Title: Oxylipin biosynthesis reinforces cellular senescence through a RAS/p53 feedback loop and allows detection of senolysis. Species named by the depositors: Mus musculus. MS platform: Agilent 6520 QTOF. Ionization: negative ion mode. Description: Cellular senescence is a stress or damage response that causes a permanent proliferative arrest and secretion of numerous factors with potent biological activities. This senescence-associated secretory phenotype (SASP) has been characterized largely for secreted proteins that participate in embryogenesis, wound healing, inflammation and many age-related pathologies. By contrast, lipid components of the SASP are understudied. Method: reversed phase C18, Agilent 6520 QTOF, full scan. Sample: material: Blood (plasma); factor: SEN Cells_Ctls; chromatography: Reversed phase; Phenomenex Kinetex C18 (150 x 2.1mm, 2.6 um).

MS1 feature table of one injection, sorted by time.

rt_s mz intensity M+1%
1191 169.085 1.1e3 -
1191 1122.019 9.0e2 -
1191 155.104 8.3e2 -
1191 190.943 7.7e2 -
1192 277.217 1.2e3 -
1192 788.538 1.0e3 -
1192 688.412 9.3e2 -
1192 321.177 8.9e2 -
1192 813.440 7.7e2 -
1192 787.433 7.7e2 -
1193 139.109 8.5e2 -
1193 279.229 7.8e2 -
1195 743.615 1.1e3 -
1195 313.213 1.0e3 -
1195 1036.989 9.8e2 -
1195 799.436 9.2e2 -
1196 239.127 9.3e2 -
1196 125.059 9.0e2 -
1197 145.051 1.0e3 -
1198 890.588 1.3e3 -
1198 673.376 9.9e2 -
1198 816.572 8.9e2 -
1198 299.198 7.8e2 -
1198 369.242 7.7e2 -
1199 303.225 9.0e2 -
1199 83.014 8.5e2 -
1200 157.084 8.9e2 -
1200 109.065 8.5e2 -
1201 776.574 1.6e3 -
1201 285.031 1.5e3 -
1201 852.981 1.3e3 -
1201 787.416 1.2e3 -
1201 800.015 1.1e3 -
1201 409.322 7.7e2 -
1203 816.556 1.3e3 -
1204 309.204 2.0e3 -
1204 864.566 1.3e3 -
1204 171.100 1.0e3 -
1204 966.006 7.8e2 -
1205 218.985 2.1e3 -
1205 740.522 1.4e3 56
1207 868.602 9.2e2 -
1207 249.964 8.9e2 -
1207 983.017 8.5e2 -
1207 187.097 8.5e2 -
1208 139.076 1.5e3 -
1209 818.568 8.2e2 -
1210 864.576 1.2e3 -
1210 213.150 1.2e3 -
1210 890.579 8.1e2 -
1210 770.865 7.9e2 -
1211 125.096 8.4e2 -
1211 143.069 8.2e2 -
1212 141.050 1.8e3 -
1212 395.245 1.1e3 -
1213 685.381 1.3e3 -
1213 768.864 1.3e3 -
1213 249.960 1.2e3 -
1213 229.186 1.0e3 -
1213 363.179 1.0e3 -
1213 313.219 9.4e2 -
1213 892.598 8.5e2 -
1214 744.611 9.5e2 -
1215 169.086 9.9e2 -
1215 145.051 9.4e2 -
1216 747.515 2.3e3 -
1216 743.540 1.1e3 -
1216 788.535 9.9e2 -
1216 792.549 9.2e2 -
1217 143.035 9.0e2 -
1218 141.091 1.5e3 -
1219 383.220 1.0e3 -
1219 886.525 8.7e2 -
1219 842.577 7.9e2 -
1219 783.432 7.8e2 -
1221 768.548 1.2e3 -
1222 743.616 1.2e3 -
1222 455.310 8.2e2 -
1223 101.003 1.3e3 -
1223 167.069 8.4e2 -
1225 171.100 1.4e3 -
1225 814.549 1.2e3 -
1225 815.558 1.2e3 -
1225 257.173 1.1e3 -
1225 848.558 7.7e2 -
1226 752.545 7.6e2 -
1227 493.359 9.3e2 -
1228 492.346 1.5e3 -
1228 869.049 1.4e3 -
1228 371.245 8.9e2 -
1228 449.331 7.8e2 -
1229 765.519 8.0e2 -
1230 693.974 8.5e2 -
1231 409.236 1.5e3 -
1231 257.175 1.3e3 -
1231 801.439 1.1e3 -
1231 797.444 8.8e2 -
1231 367.247 8.4e2 -
1231 611.353 8.4e2 -
1231 335.222 8.2e2 -
